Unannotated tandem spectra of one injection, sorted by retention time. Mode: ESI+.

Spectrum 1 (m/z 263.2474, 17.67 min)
large [over 33%]	132.106; 245.284
small [up to 8%]	123.134; 149.130; 163.128; 165.132; 175.164; 179.154; 189.231; 207.254

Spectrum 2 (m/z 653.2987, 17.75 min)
large [over 33%]	597.335
medium [8 to 33%]	541.258; 579.337; 635.373
small [up to 8%]	581.353; 598.107; 636.261

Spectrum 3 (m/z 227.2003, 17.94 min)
large [over 33%]	191.198; 209.208
medium [8 to 33%]	169.120; 171.184
small [up to 8%]	141.116; 143.183; 165.101; 168.187; 199.196; 210.232

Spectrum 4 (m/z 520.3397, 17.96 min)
large [over 33%]	184.037; 502.397
medium [8 to 33%]	503.371
small [up to 8%]	184.829; 334.895; 512.015

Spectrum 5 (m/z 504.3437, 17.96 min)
large [over 33%]	103.039
medium [8 to 33%]	104.042; 105.043; 121.064; 165.090; 166.094; 209.116; 278.218; 279.221; 375.190

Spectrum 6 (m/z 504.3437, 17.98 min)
large [over 33%]	373.282; 374.248; 375.230; 487.415
medium [8 to 33%]	486.361
small [up to 8%]	209.130; 210.124; 235.104; 236.138; 363.351

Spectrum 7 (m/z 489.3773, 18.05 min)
large [over 33%]	377.303
medium [8 to 33%]	471.399; 472.415
small [up to 8%]	223.209; 233.139; 335.299; 378.286; 417.392; 474.486

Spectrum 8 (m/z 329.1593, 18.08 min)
large [over 33%]	253.029; 268.224; 269.169; 273.119; 311.319
medium [8 to 33%]	187.147; 216.875; 245.184; 251.039; 312.288

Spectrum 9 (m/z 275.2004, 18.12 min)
large [over 33%]	191.130; 257.235
medium [8 to 33%]	177.118; 205.174; 219.095; 229.259; 231.238; 233.266; 247.217; 258.287

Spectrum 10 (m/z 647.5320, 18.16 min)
large [over 33%]	508.453; 535.463
medium [8 to 33%]	526.507; 547.238; 600.599; 629.604
small [up to 8%]	396.377; 460.480; 534.479; 547.963

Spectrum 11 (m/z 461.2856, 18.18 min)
large [over 33%]	348.286; 405.306; 443.315
medium [8 to 33%]	321.322; 349.308; 387.283; 401.272; 403.168; 425.365; 444.293

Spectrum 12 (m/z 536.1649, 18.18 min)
large [over 33%]	149.045; 281.051; 299.061; 415.036
medium [8 to 33%]	167.055; 221.084; 223.063; 341.017; 344.975; 359.028

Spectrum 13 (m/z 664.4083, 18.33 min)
large [over 33%]	615.338
medium [8 to 33%]	156.936; 271.051; 608.484
small [up to 8%]	229.127; 551.431; 552.516; 573.310; 613.826; 647.597

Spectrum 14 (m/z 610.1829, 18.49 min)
large [over 33%]	355.069
medium [8 to 33%]	149.044; 221.083; 239.094; 281.050; 285.009; 299.061; 400.983; 415.035
small [up to 8%]	418.994

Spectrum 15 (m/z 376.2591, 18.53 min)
large [over 33%]	358.313; 359.292
medium [8 to 33%]	257.320; 292.271; 293.205; 302.249; 320.335; 330.311; 340.418; 344.246

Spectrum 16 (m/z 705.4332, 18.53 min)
large [over 33%]	184.073; 362.253
medium [8 to 33%]	133.085; 185.076; 343.217; 361.249; 385.174
small [up to 8%]	201.101; 308.266; 371.162

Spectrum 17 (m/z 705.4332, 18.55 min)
large [over 33%]	687.511; 688.571
medium [8 to 33%]	592.536; 593.578; 647.389; 669.829; 673.395
small [up to 8%]	184.083; 594.481; 615.548

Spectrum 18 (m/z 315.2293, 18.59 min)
large [over 33%]	209.166; 297.259
medium [8 to 33%]	133.138; 165.135; 177.172; 233.212; 241.216; 257.080; 271.252; 287.344

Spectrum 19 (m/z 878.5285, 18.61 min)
large [over 33%]	271.087; 843.540
medium [8 to 33%]	229.130; 385.098; 499.359; 613.397; 801.659; 842.327; 861.763
small [up to 8%]	791.610

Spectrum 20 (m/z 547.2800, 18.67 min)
large [over 33%]	487.320; 539.943
medium [8 to 33%]	255.260; 436.404; 461.475; 505.307; 530.449; 531.460
small [up to 8%]	435.406; 462.489

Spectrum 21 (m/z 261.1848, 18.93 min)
large [over 33%]	149.074; 191.162; 203.153; 205.184; 243.200
medium [8 to 33%]	135.111; 163.183; 177.133; 187.125; 219.227

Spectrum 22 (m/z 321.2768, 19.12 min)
large [over 33%]	209.136; 303.290
medium [8 to 33%]	149.183; 195.223; 265.266
small [up to 8%]	163.104; 219.203; 251.292; 275.339; 289.298

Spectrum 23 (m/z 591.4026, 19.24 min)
large [over 33%]	533.357; 574.491
medium [8 to 33%]	573.473
small [up to 8%]	478.471; 479.580; 503.511; 531.346; 559.500; 575.131

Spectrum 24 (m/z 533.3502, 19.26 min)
large [over 33%]	473.414; 475.511; 477.455; 497.495; 515.483; 516.422
medium [8 to 33%]	403.408; 421.430; 489.447; 524.932

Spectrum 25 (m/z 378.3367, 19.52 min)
large [over 33%]	88.104; 360.299
medium [8 to 33%]	273.258; 291.288; 361.249
small [up to 8%]	235.171; 292.278; 318.387; 343.251; 346.408

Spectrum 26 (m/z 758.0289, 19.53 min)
large [over 33%]	149.044; 221.083; 281.050; 299.061; 355.068; 359.027; 415.035
medium [8 to 33%]	184.073; 341.017; 429.088

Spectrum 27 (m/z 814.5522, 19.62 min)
large [over 33%]	797.617
medium [8 to 33%]	255.210; 629.659

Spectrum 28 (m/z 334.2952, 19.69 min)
large [over 33%]	113.077; 131.059
medium [8 to 33%]	212.214; 296.370; 316.291; 317.347
small [up to 8%]	83.058; 111.131; 149.095; 298.277

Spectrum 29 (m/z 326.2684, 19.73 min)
large [over 33%]	284.294; 298.309

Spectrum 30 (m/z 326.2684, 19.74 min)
large [over 33%]	183.117; 298.368
medium [8 to 33%]	284.329; 291.362; 308.334; 309.316
small [up to 8%]	183.885; 270.317; 290.327; 294.314

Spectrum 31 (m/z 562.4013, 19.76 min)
large [over 33%]	544.497; 545.431; 553.625
medium [8 to 33%]	419.255; 433.352; 450.386; 495.785; 502.072; 504.475; 527.490

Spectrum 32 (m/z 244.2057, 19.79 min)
large [over 33%]	209.121; 226.211; 227.169
small [up to 8%]	167.192; 184.138; 186.186; 188.211; 199.210; 209.988; 227.980

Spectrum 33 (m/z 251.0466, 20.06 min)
large [over 33%]	233.200
medium [8 to 33%]	123.118; 175.150; 209.121
small [up to 8%]	149.154; 151.143; 167.208; 177.196; 191.168; 195.134

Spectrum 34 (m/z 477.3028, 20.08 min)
large [over 33%]	421.318
medium [8 to 33%]	365.251; 419.300; 420.358; 459.468
small [up to 8%]	364.284; 421.990; 460.456

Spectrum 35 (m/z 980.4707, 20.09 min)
large [over 33%]	103.039; 980.459
medium [8 to 33%]	133.086; 135.080; 209.117; 227.081; 309.277
small [up to 8%]	101.079; 187.917; 493.256

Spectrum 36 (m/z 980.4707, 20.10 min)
large [over 33%]	493.299; 777.485; 795.418
medium [8 to 33%]	227.081; 511.296; 781.693; 962.893; 963.717
small [up to 8%]	309.384; 737.617

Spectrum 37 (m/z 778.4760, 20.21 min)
large [over 33%]	156.986; 271.017; 729.428
medium [8 to 33%]	229.174; 385.302; 593.632; 760.523; 761.602
small [up to 8%]	457.410; 687.570

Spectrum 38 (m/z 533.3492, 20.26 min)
large [over 33%]	477.417; 515.551; 516.426; 524.932
medium [8 to 33%]	404.295; 421.431; 429.421; 445.246; 473.434; 475.355

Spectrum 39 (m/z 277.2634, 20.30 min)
large [over 33%]	259.194
medium [8 to 33%]	123.166; 137.141; 146.106; 151.091; 161.135; 179.172; 193.148; 203.185; 221.108

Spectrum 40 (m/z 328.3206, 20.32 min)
large [over 33%]	311.246
medium [8 to 33%]	272.231; 292.178; 293.294; 294.301; 296.295; 300.306
small [up to 8%]	212.208; 252.090; 254.222

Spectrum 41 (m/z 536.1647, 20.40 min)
large [over 33%]	149.044; 281.050; 299.061; 415.035
medium [8 to 33%]	167.055; 221.083; 223.063; 341.017; 344.975; 359.028

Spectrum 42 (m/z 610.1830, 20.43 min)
large [over 33%]	355.069
medium [8 to 33%]	149.044; 221.083; 239.094; 281.050; 285.009; 299.061; 400.983; 415.035; 418.994

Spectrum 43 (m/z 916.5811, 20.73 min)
large [over 33%]	103.039; 255.231
medium [8 to 33%]	269.247
small [up to 8%]	99.044; 111.044; 133.086; 147.065; 155.070; 199.132

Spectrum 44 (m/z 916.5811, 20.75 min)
large [over 33%]	255.210; 899.707
medium [8 to 33%]	898.914
small [up to 8%]	269.201; 299.163; 387.341; 515.467; 723.450; 881.486; 900.758

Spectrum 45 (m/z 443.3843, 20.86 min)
large [over 33%]	425.402
medium [8 to 33%]	285.258; 300.250; 369.191; 383.429; 385.394; 387.203; 407.457; 426.364; 434.887

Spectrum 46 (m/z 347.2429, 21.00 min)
large [over 33%]	291.160; 329.269
medium [8 to 33%]	235.111
small [up to 8%]	123.144; 193.040; 207.176; 221.195; 225.231; 311.238; 330.329

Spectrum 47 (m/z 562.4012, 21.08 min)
large [over 33%]	544.712; 545.483
medium [8 to 33%]	231.223; 392.120; 431.473; 450.428; 502.452; 503.417; 543.883; 551.201

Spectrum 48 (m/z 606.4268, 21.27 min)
large [over 33%]	265.264; 494.575; 588.494; 589.527; 594.930
medium [8 to 33%]	184.057; 266.318; 309.362; 551.308; 597.849

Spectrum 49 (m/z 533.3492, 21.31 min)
large [over 33%]	255.247; 477.312; 515.315
medium [8 to 33%]	421.410; 516.440; 524.799
small [up to 8%]	459.291; 473.507; 475.469; 501.491

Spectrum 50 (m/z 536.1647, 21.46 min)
large [over 33%]	149.044; 281.051; 299.061; 415.036
medium [8 to 33%]	167.055; 221.084; 223.063; 341.017; 344.976; 359.028

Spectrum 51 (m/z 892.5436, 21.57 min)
large [over 33%]	271.138; 679.543; 843.661
medium [8 to 33%]	229.101; 343.190; 385.259; 457.364; 544.396; 571.459; 801.543

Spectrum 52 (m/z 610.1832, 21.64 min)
large [over 33%]	285.009; 355.069
medium [8 to 33%]	149.044; 221.083; 239.094; 281.050; 299.061; 400.983; 415.035; 418.994

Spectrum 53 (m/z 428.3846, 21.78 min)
large [over 33%]	285.115; 318.920; 340.984; 410.286; 411.267
medium [8 to 33%]	208.920; 269.187; 270.262; 316.295; 383.402

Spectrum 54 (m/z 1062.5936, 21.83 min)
large [over 33%]	1045.135; 1045.795
medium [8 to 33%]	269.310; 545.375; 690.624; 976.842; 978.475; 999.648; 1027.754; 1029.657

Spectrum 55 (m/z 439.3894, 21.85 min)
large [over 33%]	421.344; 422.415
medium [8 to 33%]	317.196; 351.357; 379.390; 381.465; 383.142; 395.324; 403.405; 407.414

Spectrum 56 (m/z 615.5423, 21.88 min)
large [over 33%]	476.472; 503.477
medium [8 to 33%]	502.557
small [up to 8%]	140.077; 364.320; 460.432; 504.384; 598.592; 606.959

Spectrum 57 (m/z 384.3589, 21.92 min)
large [over 33%]	366.336; 367.316
medium [8 to 33%]	227.106; 241.260; 348.370
small [up to 8%]	324.310; 326.405; 329.231; 349.343; 352.383

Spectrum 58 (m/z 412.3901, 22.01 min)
large [over 33%]	348.379; 394.370; 395.332
medium [8 to 33%]	269.122; 349.426; 352.369; 367.379; 377.459; 393.357
small [up to 8%]	314.392

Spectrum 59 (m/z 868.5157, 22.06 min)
large [over 33%]	371.264; 453.372; 499.396; 581.490; 654.511; 821.657
medium [8 to 33%]	216.115; 298.191; 571.439; 736.612

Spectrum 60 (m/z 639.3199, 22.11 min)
large [over 33%]	611.404
medium [8 to 33%]	369.240; 583.363
small [up to 8%]	433.221; 621.384

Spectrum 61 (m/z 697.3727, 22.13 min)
large [over 33%]	369.181; 611.324; 639.319
medium [8 to 33%]	255.231; 256.234; 433.153; 583.255
small [up to 8%]	103.039; 270.250; 621.308

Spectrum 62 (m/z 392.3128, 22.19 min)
large [over 33%]	250.160; 262.151; 374.326
medium [8 to 33%]	220.136; 221.150; 222.179; 276.190; 347.320; 375.297
small [up to 8%]	238.138

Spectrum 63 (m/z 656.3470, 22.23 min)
large [over 33%]	255.231; 269.247
medium [8 to 33%]	103.039; 133.085
small [up to 8%]	123.116; 135.081; 199.133; 527.371; 541.376; 600.254

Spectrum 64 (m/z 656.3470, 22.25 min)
large [over 33%]	255.255; 639.516
medium [8 to 33%]	269.300; 581.475; 600.357; 638.584
small [up to 8%]	541.446; 596.591; 611.588; 621.427

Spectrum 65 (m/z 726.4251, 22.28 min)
large [over 33%]	639.420
medium [8 to 33%]	627.610; 666.608; 667.658; 708.694; 709.534
small [up to 8%]	392.336; 628.761; 707.717; 717.468

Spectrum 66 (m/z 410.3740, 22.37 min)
large [over 33%]	280.167; 352.363; 393.484
medium [8 to 33%]	279.224; 281.234; 337.352; 364.431; 369.293; 374.438; 391.391

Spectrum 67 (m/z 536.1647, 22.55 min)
large [over 33%]	149.044; 281.050; 299.061; 415.035
medium [8 to 33%]	167.055; 221.083; 223.063; 341.016; 344.975; 359.027

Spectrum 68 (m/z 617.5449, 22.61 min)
large [over 33%]	504.583; 505.482
medium [8 to 33%]	477.496; 478.480; 503.535; 581.455; 599.556
small [up to 8%]	462.467; 463.473; 476.583

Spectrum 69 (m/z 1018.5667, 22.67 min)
large [over 33%]	283.241; 1001.854
medium [8 to 33%]	493.358; 549.415; 777.453; 833.578; 1000.843
small [up to 8%]	327.276; 415.331; 983.522

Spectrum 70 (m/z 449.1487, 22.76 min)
large [over 33%]	393.127; 431.419
medium [8 to 33%]	391.411
small [up to 8%]	341.751; 403.481; 413.473; 417.477; 430.457; 432.279

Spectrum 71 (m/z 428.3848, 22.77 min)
large [over 33%]	98.984; 267.266
medium [8 to 33%]	109.101; 141.157; 149.060; 160.131; 208.954; 311.295; 383.062; 419.197

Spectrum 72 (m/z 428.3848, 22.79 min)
large [over 33%]	318.939; 341.014; 410.373; 411.320
medium [8 to 33%]	208.929; 269.267; 270.214; 315.347; 316.282; 383.375

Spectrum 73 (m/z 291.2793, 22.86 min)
large [over 33%]	273.250
medium [8 to 33%]	109.118; 123.068; 151.190; 179.140; 193.076; 203.187; 221.247; 233.219; 235.248

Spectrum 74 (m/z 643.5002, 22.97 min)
large [over 33%]	531.439
medium [8 to 33%]	445.381; 557.515
small [up to 8%]	378.305; 475.366; 489.472; 501.459; 587.412; 613.514; 634.802

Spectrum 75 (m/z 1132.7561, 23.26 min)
large [over 33%]	309.277
medium [8 to 33%]	171.137; 199.168; 227.199
small [up to 8%]	99.043; 111.044; 133.086; 391.967; 1023.976

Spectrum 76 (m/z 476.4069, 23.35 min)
large [over 33%]	364.323; 467.894
medium [8 to 33%]	321.315; 420.309; 458.373; 459.366
small [up to 8%]	209.124; 365.334; 415.224; 433.294

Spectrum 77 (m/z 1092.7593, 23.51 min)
large [over 33%]	309.263; 1075.818
medium [8 to 33%]	353.267
small [up to 8%]	335.220; 441.371; 485.371; 529.514; 573.453; 767.552; 987.788

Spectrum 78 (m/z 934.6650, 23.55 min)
large [over 33%]	283.234; 917.768
small [up to 8%]	327.273; 415.412; 635.428; 916.865

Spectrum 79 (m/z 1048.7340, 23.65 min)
large [over 33%]	309.314; 1031.894
small [up to 8%]	335.313; 353.324; 397.378; 441.323; 485.397; 723.596; 1030.937; 1032.556

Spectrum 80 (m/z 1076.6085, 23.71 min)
large [over 33%]	283.237; 1059.836
small [up to 8%]	415.349; 791.417; 877.466; 986.306; 991.621; 1013.848; 1059.225; 1076.624

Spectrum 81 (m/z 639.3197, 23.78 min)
large [over 33%]	611.397
medium [8 to 33%]	369.203; 583.357
small [up to 8%]	433.209; 612.323; 621.354

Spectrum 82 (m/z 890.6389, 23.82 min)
large [over 33%]	283.284; 873.754
medium [8 to 33%]	873.108
small [up to 8%]	327.324; 415.426; 591.445; 785.760; 803.696; 829.799

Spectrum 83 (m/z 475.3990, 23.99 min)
large [over 33%]	363.294
medium [8 to 33%]	321.305; 403.411; 419.254; 460.434
small [up to 8%]	209.121; 364.240; 457.448

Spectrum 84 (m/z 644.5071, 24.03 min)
large [over 33%]	532.383; 644.507
medium [8 to 33%]	140.107; 377.253; 378.260; 446.318; 489.377; 490.385; 558.443
small [up to 8%]	445.315

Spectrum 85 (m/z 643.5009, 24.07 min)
large [over 33%]	490.489; 531.461; 557.545
medium [8 to 33%]	378.319; 445.414; 475.382; 501.468; 587.637; 613.599; 625.542

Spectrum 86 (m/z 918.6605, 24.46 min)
large [over 33%]	309.278; 310.281; 311.284
medium [8 to 33%]	133.085
small [up to 8%]	90.063; 95.085; 109.101; 134.089; 831.585

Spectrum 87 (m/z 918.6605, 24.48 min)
large [over 33%]	901.773
medium [8 to 33%]	309.266; 310.270; 311.294; 900.768
small [up to 8%]	353.317; 441.334; 443.407; 831.750; 857.804

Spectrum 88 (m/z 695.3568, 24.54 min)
large [over 33%]	102.127
medium [8 to 33%]	115.075; 133.086; 184.072; 311.294; 313.119; 369.182; 639.283
small [up to 8%]	308.267; 583.215

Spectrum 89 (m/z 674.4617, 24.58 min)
large [over 33%]	545.352; 601.478; 657.490
medium [8 to 33%]	583.532; 600.689; 639.530; 656.629; 665.628
small [up to 8%]	527.444; 562.497

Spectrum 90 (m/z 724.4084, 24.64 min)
large [over 33%]	675.659; 706.652; 707.609
medium [8 to 33%]	626.595; 637.493; 638.477; 659.568; 661.516; 689.733; 690.588

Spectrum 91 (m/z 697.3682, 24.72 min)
large [over 33%]	393.085; 525.180; 581.240
medium [8 to 33%]	102.128; 283.262; 337.023; 469.114; 637.302
small [up to 8%]	376.258; 582.236

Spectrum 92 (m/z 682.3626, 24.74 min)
large [over 33%]	581.240; 637.303
medium [8 to 33%]	525.178
small [up to 8%]	393.085

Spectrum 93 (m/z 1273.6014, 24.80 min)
large [over 33%]	581.329; 637.425
medium [8 to 33%]	525.274

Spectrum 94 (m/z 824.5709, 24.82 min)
large [over 33%]	807.680
medium [8 to 33%]	309.303; 807.045
small [up to 8%]	808.411

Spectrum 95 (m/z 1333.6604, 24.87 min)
large [over 33%]	697.434; 1010.534; 1040.530; 1243.119; 1256.868; 1293.869; 1295.472; 1316.178
medium [8 to 33%]	491.324; 1291.181

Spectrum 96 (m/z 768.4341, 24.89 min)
large [over 33%]	627.682; 708.707; 733.601; 750.772; 751.663; 760.056
medium [8 to 33%]	309.251; 311.337; 637.435; 659.253

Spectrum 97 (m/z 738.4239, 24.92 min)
large [over 33%]	637.457; 693.588; 720.454; 721.528
medium [8 to 33%]	309.363; 640.535; 659.463; 681.479; 706.645; 708.535

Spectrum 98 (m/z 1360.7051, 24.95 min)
large [over 33%]	602.536; 671.684; 1042.649; 1061.900; 1076.942; 1146.065; 1212.956; 1325.756; 1326.917; 1343.124

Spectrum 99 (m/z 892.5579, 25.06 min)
large [over 33%]	581.240
medium [8 to 33%]	256.263; 525.178; 637.302
small [up to 8%]	184.072; 337.024; 393.084

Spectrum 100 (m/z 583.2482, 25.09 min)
large [over 33%]	394.089; 526.183; 527.185; 583.248
medium [8 to 33%]	337.023; 338.026; 393.086; 395.091; 470.120; 525.179

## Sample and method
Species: Homo sapiens
Acquired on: LTQ Orbitrap Velos
This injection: material: primary lung fibroblasts; treatment: icMERS-CoV infection; time: 24 h; method: lipidomics LC-MS/MS, HSST3 column, positive mode
Dataset: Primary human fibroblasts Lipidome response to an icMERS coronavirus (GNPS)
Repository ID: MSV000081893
